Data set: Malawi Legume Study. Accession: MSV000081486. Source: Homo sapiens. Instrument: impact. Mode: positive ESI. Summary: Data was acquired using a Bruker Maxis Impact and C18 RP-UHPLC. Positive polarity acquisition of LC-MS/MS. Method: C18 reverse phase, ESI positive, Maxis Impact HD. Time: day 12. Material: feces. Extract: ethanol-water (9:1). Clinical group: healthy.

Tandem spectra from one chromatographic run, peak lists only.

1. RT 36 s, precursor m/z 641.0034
133.0534 58
157.0521 46
202.0686 29
270.9102 30
277.1131 39
297.0787 29
310.0683 47
312.1320 29
317.1157 32
332.0008 33
359.1845 33
365.1040 37
370.1123 30
419.5137 30
433.9111 35
493.9444 43
526.5580 34
542.0000 34
542.9291 33
582.0131 30
602.0248 63
641.0115 100

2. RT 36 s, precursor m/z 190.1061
102.0236 5
102.0547 71
120.0646 100
125.0983 8
125.1284 4
133.0289 4
136.9591 7
143.0708 5
149.0467 8
153.0554 3
162.9189 4
165.0273 7
168.0119 6
169.0299 5
170.0586 6
172.0936 6
177.0376 3
190.1062 50

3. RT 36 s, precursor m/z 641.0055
136.9257 74
195.0652 44
209.7778 39
237.7444 44
245.0773 41
250.9064 39
280.9626 53
309.9417 42
317.1064 39
318.9607 48
352.9363 45
373.9660 97
448.8293 42
455.9777 44
477.2286 52
483.2318 53
582.0209 42
591.9233 44
602.0107 83
603.0434 76
638.1012 41
641.0093 100

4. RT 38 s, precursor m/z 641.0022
126.0513 35
202.0771 22
206.0864 29
225.0359 21
246.0794 20
246.9770 20
254.9240 25
267.1393 33
268.9453 19
325.0385 19
351.9838 18
373.0387 25
377.1798 25
458.8942 19
491.0778 19
539.9996 27
582.0426 24
602.0219 67
603.0236 21
622.0291 20
626.6633 23
640.9962 100

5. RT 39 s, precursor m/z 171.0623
84.9579 22
86.0947 5
96.0743 7
99.0120 6
101.0607 9
128.0675 6
129.9784 5
138.0163 10
139.0249 5
147.0313 8
150.0107 6
151.0297 8
154.1246 10
154.9410 5
159.0566 8
161.0244 10
161.0470 10
162.0081 8
164.0407 7
171.0609 100

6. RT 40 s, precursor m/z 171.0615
84.9583 13
96.9165 6
100.0235 5
102.9694 6
116.0466 7
120.9787 9
123.0479 7
124.0742 6
143.9967 7
147.9853 5
148.0211 12
148.9771 6
153.1271 7
159.0330 4
168.0290 10
168.0514 7
169.0477 7
171.0640 100

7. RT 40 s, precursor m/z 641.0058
138.0565 68
150.0554 62
187.0692 36
204.0949 68
244.9348 42
245.0931 45
280.0526 41
314.1447 55
331.9573 46
355.8621 35
363.6926 46
400.9274 42
414.1359 49
435.9746 35
482.5511 42
494.9128 55
513.3896 38
530.5726 41
592.6511 45
602.0331 100
622.9130 51
632.9272 43

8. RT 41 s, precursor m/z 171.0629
84.9589 13
86.0155 7
88.9516 13
114.0633 7
118.9522 7
120.9676 6
129.9787 10
130.0547 8
135.9417 6
143.1044 8
143.9944 10
147.9906 11
150.0172 16
150.0522 5
155.0023 7
158.0275 9
166.0016 12
171.0647 100

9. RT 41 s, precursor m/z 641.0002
152.0187 10
182.9686 9
187.9489 8
243.9759 10
247.9338 8
259.0123 8
265.9267 9
269.9456 10
289.0248 11
358.0515 8
380.8321 8
420.4621 8
423.5031 10
450.0506 8
455.9959 11
464.1275 10
477.0923 10
506.4961 15
522.6030 10
575.9498 9
602.0182 35
641.0025 100

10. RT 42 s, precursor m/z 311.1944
121.0098 10
123.0432 39
147.0399 11
149.0202 9
149.0602 13
165.0524 7
193.1187 13
194.0343 9
194.9767 7
213.1173 12
222.1141 95
223.1178 26
234.1434 8
238.0970 13
239.0537 10
246.0294 11
256.1492 13
264.0171 7
294.1746 8
302.0954 10
309.1270 13
311.1964 100

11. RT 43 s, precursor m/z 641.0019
237.0549 30
248.0614 39
324.9419 41
364.0236 38
416.0287 30
443.7590 35
451.0022 30
454.9920 40
458.1222 29
464.2548 32
498.0481 37
498.0935 34
518.0052 35
582.0096 40
599.1456 34
602.0176 91
602.0668 33
625.2247 29
633.1938 38
637.9908 33
638.1566 34
641.0071 100

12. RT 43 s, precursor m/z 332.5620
97.0325 8
105.0362 7
119.0306 5
123.0530 36
124.0578 6
124.0768 8
136.0394 10
136.0623 43
148.0608 6
149.0246 9
149.0603 100
150.0649 22
151.0906 17
162.0051 6
197.1272 9
199.1317 6
230.0977 5
231.0579 7
232.0898 7
247.1161 5
303.1559 8
304.0453 5

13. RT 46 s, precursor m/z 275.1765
85.0865 10
121.0700 7
129.0754 6
130.0845 5
142.0243 9
164.0792 9
166.0874 8
173.1312 7
206.1170 100
207.1141 12
208.1060 9
211.9253 7
213.0545 11
213.1252 6
215.1189 6
217.9620 7
221.0416 7
229.0935 7
244.9758 5
248.9359 5
257.1368 6
275.1774 50

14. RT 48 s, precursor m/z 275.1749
84.0802 4
105.0340 3
107.0469 4
108.0527 2
139.0377 2
149.0574 5
151.0390 2
177.0187 2
179.0127 2
186.1250 3
206.1183 100
207.0710 2
207.1166 8
209.0627 2
210.9466 3
223.1351 3
225.0591 3
229.1192 3
230.1383 2
258.0765 2
260.2721 3
275.1725 62

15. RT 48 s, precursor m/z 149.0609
84.0452 5
99.0031 7
103.0873 5
105.0315 21
120.9768 5
122.0187 9
130.0489 8
132.0093 6
140.9490 7
149.0580 100

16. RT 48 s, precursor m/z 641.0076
204.0878 19
219.0850 19
254.9175 19
287.1675 21
290.0104 15
290.0864 19
301.9826 17
327.9854 15
337.0936 16
358.4040 17
397.9760 15
401.0826 16
455.9979 16
491.0516 21
501.9860 16
519.8286 18
546.5675 28
597.9595 21
602.0176 100
617.9769 26
622.0278 20
641.0072 82

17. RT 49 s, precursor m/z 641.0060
201.1228 10
206.0566 11
228.9115 7
243.9374 8
275.1222 8
318.3814 8
335.3084 12
351.9619 7
356.9542 10
499.9896 15
512.1519 12
517.9734 9
525.0306 11
539.1667 8
582.0060 10
583.0028 11
593.0686 8
602.0227 38
603.0066 8
628.9154 8
635.2690 8
641.0029 100

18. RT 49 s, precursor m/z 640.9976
249.0763 17
267.9436 17
279.1513 25
318.1370 19
355.2238 23
364.9169 20
374.9834 16
429.4112 16
473.5133 17
479.2424 17
482.8520 18
484.5626 17
491.5363 17
511.0176 19
523.5281 17
540.0114 21
553.0472 29
564.4557 18
581.9904 23
602.0200 100
603.0234 25
638.3448 19

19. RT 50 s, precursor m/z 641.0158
120.9937 15
206.9657 21
219.9397 18
243.9492 31
246.9218 15
257.0320 16
313.9388 15
338.0930 16
376.1502 23
376.8990 17
389.0113 17
407.1438 15
442.0661 25
470.9950 29
499.9933 16
540.0026 17
564.9907 16
601.9349 20
602.0167 99
603.0453 16
622.0460 20
641.0065 100

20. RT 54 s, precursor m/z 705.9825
84.9124 10
168.0005 8
269.9845 10
301.0498 7
352.0039 8
398.4531 12
438.0194 10
455.9883 9
497.9687 9
522.5095 8
556.8881 11
602.0188 33
605.3842 10
608.0013 11
643.0975 9
643.9732 19
644.0126 100
645.0181 17
665.9411 12
681.9922 9
702.3259 8
705.9897 72

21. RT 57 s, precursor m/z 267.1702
93.0312 6
109.0732 5
118.9174 4
137.0590 28
138.0564 5
169.0997 4
170.0133 5
175.0104 4
179.0703 4
199.0226 5
201.0798 4
211.0238 16
211.0892 6
222.9910 5
223.2077 4
225.0111 4
229.0242 4
239.0194 5
250.1429 40
251.1082 4
251.1502 12
267.1677 100

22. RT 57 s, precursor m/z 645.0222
274.0088 17
290.9020 16
356.9452 17
363.0516 19
406.9697 16
412.9565 19
415.9495 13
438.0231 14
454.8781 24
465.0269 16
492.9453 20
517.1991 19
524.9973 15
529.5952 23
535.4686 17
542.0393 13
545.1417 19
596.5435 15
622.9962 14
641.5048 100
642.0031 28
642.4807 14

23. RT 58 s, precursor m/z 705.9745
90.0921 6
168.0386 6
197.0782 6
237.9346 6
272.9364 5
279.9864 5
302.9735 8
358.9302 5
393.9706 7
415.0502 8
558.1671 5
602.0280 14
615.6133 6
621.9571 7
643.7098 6
644.0118 100
645.0273 14
646.5106 6
657.9771 9
666.9645 7
698.0109 6
705.9781 37

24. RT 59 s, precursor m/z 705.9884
228.9935 7
377.9455 7
398.8974 6
460.9790 6
480.1830 9
493.1218 7
498.9322 13
512.7726 9
520.0118 9
551.0524 9
581.9883 12
582.1990 8
602.0294 29
618.0404 7
622.0174 11
632.9405 6
641.0227 9
644.0094 100
645.0146 21
686.1270 7
699.5715 8
705.9830 43

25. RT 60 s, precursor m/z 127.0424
84.9594 27
85.0373 5
102.9706 4
108.0400 4
111.0449 5
120.9705 8
124.0312 6
127.0394 100

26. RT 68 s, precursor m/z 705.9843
141.1466 7
162.0575 5
274.2093 7
309.9515 7
392.0356 10
455.9934 5
462.9655 5
465.9019 5
491.9314 5
518.0156 5
531.0586 5
537.7755 5
560.7474 6
571.0250 7
598.0012 6
602.0204 26
644.0165 100
644.1671 6
645.0193 19
649.9974 6
688.7335 7
705.9829 41

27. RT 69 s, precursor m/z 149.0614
88.0112 7
105.0321 18
122.0087 7
126.9911 6
130.0853 7
132.0003 8
132.8986 5
141.0158 5
142.1216 7
149.0608 100

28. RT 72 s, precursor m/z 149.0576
88.9531 4
102.0504 3
105.0352 20
115.9972 6
121.0285 8
124.9995 3
126.0338 4
127.9776 3
128.0135 4
129.0191 5
130.0068 5
130.0879 4
131.0008 4
149.0589 100

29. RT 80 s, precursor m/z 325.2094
125.0071 8
129.0480 5
137.0580 16
138.0661 9
179.0695 6
185.0211 6
187.0923 5
193.0613 6
203.0800 4
205.1093 8
216.0839 8
227.8815 4
236.1272 28
237.1285 5
250.1391 5
277.0902 5
285.2793 11
294.8539 4
307.9782 6
308.2308 5
318.0640 6
325.2132 100

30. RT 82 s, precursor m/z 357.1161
111.0353 7
123.0458 45
124.0460 7
128.9782 5
129.0466 5
157.0522 5
163.0728 11
165.0131 6
165.0535 100
166.0389 5
166.0627 5
181.0797 6
193.9835 6
205.0427 5
206.1139 5
219.0190 5
237.0257 5
261.0108 6
327.0765 6
328.9941 5
339.1010 22
355.2812 18

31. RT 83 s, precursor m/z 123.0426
83.0568 5
90.9472 7
99.0011 7
99.9534 9
107.0615 10
120.9623 4
123.0440 100

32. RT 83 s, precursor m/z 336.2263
107.0475 7
123.0401 16
146.0521 14
157.1338 9
162.0540 14
188.1025 10
206.1160 100
208.1230 8
221.0581 13
224.0253 7
237.0058 10
239.0151 11
243.9713 8
249.9827 9
254.0066 12
271.0037 9
275.0411 8
276.9807 8
284.9950 7
325.8737 11
334.1836 10
336.2296 76

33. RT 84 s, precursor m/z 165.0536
84.9602 34
108.9585 4
109.0586 6
118.9422 12
119.9726 6
120.0827 5
120.9773 11
121.0639 5
123.0419 100
124.0871 18
133.0114 12
137.0363 6
143.0291 9
143.9973 6
145.0182 5
152.9437 6
158.1167 7
162.0052 8
165.0554 66

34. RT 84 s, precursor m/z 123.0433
95.0522 7
105.0345 8
123.0450 100

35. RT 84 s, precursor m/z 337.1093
97.0259 2
146.0620 2
147.0672 1
172.1006 2
184.0141 2
188.1755 1
191.0190 1
206.1169 11
207.1263 1
250.9440 1
261.0026 1
275.0461 1
276.9037 2
281.9880 2
290.8864 2
303.0719 1
318.1045 1
327.0213 2
335.0818 1
337.1046 100

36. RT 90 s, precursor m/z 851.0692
145.0425 4
229.8167 3
230.0423 100
231.0459 11
232.0185 4
347.0510 3
439.0628 3
458.0880 4
472.0173 4
473.0539 3
480.9533 4
509.0219 8
518.9811 3
527.0319 4
531.6918 3
544.5534 3
576.9995 3
591.4415 3
591.5085 3
643.9050 3
644.0143 12
645.0090 3

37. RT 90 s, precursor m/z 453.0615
140.0748 10
190.0179 8
228.0560 9
236.0262 11
238.0386 38
245.9796 9
246.0052 17
254.0322 16
256.0473 21
264.0062 14
264.0305 11
264.2323 9
272.9265 7
273.0777 8
282.0243 68
284.0288 9
299.9939 10
300.0344 25
360.0852 8
366.0852 9
368.0544 18
453.0642 100

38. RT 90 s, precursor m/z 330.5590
137.1355 6
149.0593 100
162.0544 50
163.0609 18
173.0489 6
190.0471 19
192.0358 7
202.0220 9
207.9441 6
208.0258 6
208.0595 23
228.0539 9
230.0414 6
238.0369 18
246.0074 14
251.0562 7
253.2606 7
264.0224 8
282.0273 64
283.0218 6
300.0384 15
306.9112 8

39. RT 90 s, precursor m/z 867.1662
238.0362 13
246.0117 7
264.0198 23
282.0288 53
283.0316 18
300.0421 12
305.0820 5
376.9473 5
394.6557 5
409.4873 4
453.0600 100
454.0681 25
455.0685 13
457.0567 5
471.0721 41
472.0537 7
472.0899 11
602.5299 4
660.1120 34
661.1161 8
698.0671 8
811.6425 6

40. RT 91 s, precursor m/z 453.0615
89.0637 6
176.0046 6
193.0485 5
202.0114 9
208.0455 5
210.0413 8
218.0172 7
229.0568 8
230.0436 6
230.0641 5
238.0386 35
254.0308 8
256.0472 11
264.0212 16
282.0286 87
283.0277 9
283.1754 6
300.0391 11
328.0126 6
335.0190 6
420.8990 6
453.0604 100

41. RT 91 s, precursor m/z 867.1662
192.0356 6
202.0098 4
208.0771 5
220.0315 10
238.0374 7
246.0070 10
252.0338 4
264.0184 9
265.0209 5
282.0317 49
283.0295 9
300.0406 13
305.0481 5
339.0292 5
453.0595 100
454.0668 27
471.0693 37
472.0663 5
475.0314 6
549.4459 5
660.1148 39
661.1153 24

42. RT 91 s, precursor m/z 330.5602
105.0309 9
144.0479 10
146.0625 9
148.0392 11
149.0590 75
162.0553 100
163.0597 13
172.0066 9
190.0468 25
191.0168 6
191.0537 6
192.0347 22
206.0183 9
208.0610 24
220.0283 10
230.0412 9
236.0334 7
254.0356 30
264.0208 24
282.0284 60
286.0281 7
300.0375 15

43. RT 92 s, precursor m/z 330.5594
100.0781 7
144.0423 13
149.0580 90
162.0538 96
163.0482 10
165.1668 6
190.0500 43
191.0553 9
192.0358 12
208.0611 32
210.0464 18
210.2566 7
228.0592 15
232.0824 7
254.0301 16
256.0466 8
257.0537 16
264.0165 8
282.0292 100
283.0289 20
300.0402 30
310.0245 8

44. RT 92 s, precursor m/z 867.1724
184.0019 4
210.0437 4
238.0338 6
246.0072 10
256.0476 6
264.0197 18
265.0191 4
282.0274 61
283.0359 8
300.0374 9
432.0432 4
453.0596 100
454.0715 18
455.0689 5
457.0551 4
457.1058 4
460.0460 4
471.0716 46
557.5916 4
660.1107 35
661.1083 11
662.1008 4

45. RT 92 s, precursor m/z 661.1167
162.0549 8
208.0598 10
220.0305 5
236.0269 5
238.0390 6
246.0065 9
252.0162 5
256.0548 9
264.0176 13
273.0239 5
282.0297 50
283.0320 6
300.0335 11
350.7962 3
453.0614 100
454.0582 16
456.0714 3
471.0727 40
472.0639 15
477.9924 6
509.0102 5
650.5203 4

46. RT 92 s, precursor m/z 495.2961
100.0754 12
129.1372 9
130.0805 6
155.1193 21
202.0106 6
220.0239 12
225.0948 7
229.2015 7
239.1113 14
246.0159 12
253.0847 20
280.1340 7
282.0315 34
351.1453 6
421.2202 14
435.9727 7
453.0448 13
454.0654 13
464.2653 7
471.0796 9
478.2731 6
495.2965 100

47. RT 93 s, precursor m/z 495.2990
107.0524 3
112.0834 4
112.1099 3
127.0845 3
129.1351 5
155.1150 10
225.0934 6
256.0493 5
263.9745 4
268.1032 3
275.1761 3
282.0287 12
291.1867 3
323.1330 4
366.1435 4
415.1886 3
453.0571 9
454.0698 4
471.0663 6
482.4823 3
493.2813 5
495.2975 100

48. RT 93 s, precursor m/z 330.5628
134.0398 9
134.0621 8
149.0586 44
162.0219 8
162.0558 100
163.0442 9
172.0029 10
190.0458 10
192.0316 21
208.0596 32
210.0453 24
220.0324 13
236.0230 12
238.0368 14
239.0252 9
250.9430 11
254.0305 24
256.0457 13
264.0184 10
282.0297 49
300.0376 22
310.0170 10

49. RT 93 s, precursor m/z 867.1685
184.0075 4
210.0390 5
236.0284 5
238.0334 7
246.0059 13
256.0539 4
264.0190 25
282.0293 55
283.0333 14
300.0407 13
309.9609 5
453.0609 100
453.5570 3
454.0690 12
471.0705 41
472.0243 4
472.0761 6
516.4651 4
557.0550 5
660.1216 20
661.1180 14
728.0159 4

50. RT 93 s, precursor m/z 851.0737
230.0438 100
231.0495 11
232.0712 2
303.9616 2
331.0256 2
350.0595 3
379.0316 3
386.9170 3
388.9980 3
437.0605 4
511.2574 4
542.0526 3
553.0266 3
572.0567 4
622.9587 4
639.0760 3
643.5308 4
644.0097 13
645.0162 3
646.5052 3
692.8549 3
770.0616 3

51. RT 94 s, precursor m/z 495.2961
129.1392 10
145.0638 5
147.0441 4
155.1180 22
229.1962 7
241.0423 4
255.9726 4
282.0331 8
300.0350 4
304.0718 3
307.8245 3
310.1485 4
321.0181 3
392.8058 4
422.5008 4
427.2500 4
437.0744 3
453.0630 11
454.0621 5
487.7199 3
493.2838 11
495.2942 100

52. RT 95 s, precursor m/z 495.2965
98.0967 6
101.0660 3
145.0649 9
155.1207 9
157.1207 4
196.8888 4
203.0858 4
209.2080 4
211.1351 3
212.1723 5
229.1957 3
282.0296 15
336.1485 3
352.0457 7
352.1609 3
426.4506 3
466.2663 4
471.0730 4
473.0732 3
478.2907 4
493.2802 7
495.2978 100

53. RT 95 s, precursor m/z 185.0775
84.9574 10
98.9837 11
114.9696 10
131.0553 10
131.9755 11
133.0128 10
142.0224 22
144.0007 10
145.0510 10
148.0469 14
150.1685 14
150.9527 11
160.0318 21
162.0087 15
162.0321 100
163.0179 12
164.1112 17
167.0209 15
171.0372 44
174.0397 13
181.9450 11
185.0770 12

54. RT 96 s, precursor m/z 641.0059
125.9922 8
229.9227 11
248.9126 9
282.0288 12
287.0065 8
362.0587 9
373.1245 11
413.0091 9
431.4626 8
433.9521 9
464.9678 10
472.5223 11
497.9957 8
513.9045 8
552.0248 8
562.0092 10
576.6357 9
579.2332 9
582.0394 8
602.0153 31
607.1539 9
641.0040 100

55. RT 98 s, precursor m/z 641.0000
152.0619 6
167.9971 6
275.0055 6
298.9102 7
308.9398 8
326.0260 7
339.0206 6
393.9977 7
398.8814 6
436.9883 11
480.9292 8
488.9454 8
515.7752 7
540.0191 7
543.5224 7
545.0532 7
555.0842 8
574.9356 6
601.9557 12
602.0233 44
637.3710 7
641.0011 100

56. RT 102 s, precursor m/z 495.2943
98.0977 3
107.0480 2
112.1108 4
129.1412 8
155.1176 8
187.0371 4
215.0258 3
225.0889 3
229.2102 4
230.2081 4
239.1100 7
240.1089 4
253.0902 4
265.0745 3
369.1941 3
412.0078 3
421.2141 11
432.8484 3
487.5308 2
493.2219 3
493.2797 4
495.2941 100

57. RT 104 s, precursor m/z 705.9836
204.9680 6
212.9129 5
224.9623 6
271.9643 5
352.0277 6
356.0685 5
425.0718 5
440.9102 5
476.9958 6
518.0121 7
542.9982 6
561.6366 6
602.0239 14
603.0146 6
610.8077 6
621.9919 5
624.4446 5
644.0122 100
644.7824 5
645.0167 10
658.0993 6
705.9780 31

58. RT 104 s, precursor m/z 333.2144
77.0364 3
105.0350 4
146.0356 5
148.1380 3
149.0145 3
149.0595 100
150.0646 9
165.0572 3
168.0311 5
206.1133 25
240.0228 5
253.1467 3
261.0358 4
266.0968 5
275.1743 37
286.1243 6
289.0393 3
307.1298 5
317.1701 4
325.8898 4
331.1435 3
333.2185 16

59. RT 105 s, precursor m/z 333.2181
100.0762 4
115.0468 5
136.0631 5
149.0368 4
149.0597 100
149.0926 7
150.0634 19
151.0649 5
191.0234 4
206.0760 4
206.1185 50
207.1331 6
226.0270 5
275.1735 86
276.1951 8
282.0412 4
283.8935 4
289.0285 4
305.0509 5
311.1938 6
331.2091 8
333.2185 34

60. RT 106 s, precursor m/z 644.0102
177.0325 2
217.0066 1
245.0769 1
248.9150 1
299.0830 1
331.9560 1
336.9435 1
392.8692 1
438.9914 1
484.1328 1
501.5879 1
540.0161 3
569.1901 1
578.9425 2
599.1252 1
602.0262 14
618.4880 2
639.9881 2
640.9996 20
641.2567 1
641.4904 3
644.0097 100

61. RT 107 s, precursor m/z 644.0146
203.9951 2
228.0608 1
253.9856 1
358.8326 1
373.9380 1
393.9768 1
429.4993 2
444.1084 1
447.9232 3
524.0822 1
533.5090 1
540.0121 2
602.0196 4
603.0320 2
622.0311 1
640.9313 1
640.9998 19
641.2310 2
641.4034 2
641.5034 5
641.9359 1
644.0105 100

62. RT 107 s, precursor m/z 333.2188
84.0737 3
96.0440 3
105.0326 7
107.0486 5
121.0651 3
149.0592 38
150.0662 6
151.0954 4
201.0016 4
206.0631 4
206.1181 74
214.0442 3
226.0888 5
244.0438 4
250.9395 4
275.1271 3
275.1756 100
276.1778 18
288.8795 3
288.9952 3
311.8608 3
333.2171 68

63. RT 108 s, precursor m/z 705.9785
125.0359 17
161.0233 10
278.9223 7
289.9435 18
390.1857 9
411.9216 8
457.9846 7
459.9813 7
574.8935 13
582.0313 9
586.9830 8
602.0330 19
622.0219 10
626.1313 8
643.9586 9
644.0137 100
645.0028 8
645.9558 8
685.9669 9
686.9762 7
704.0063 8
705.9798 69
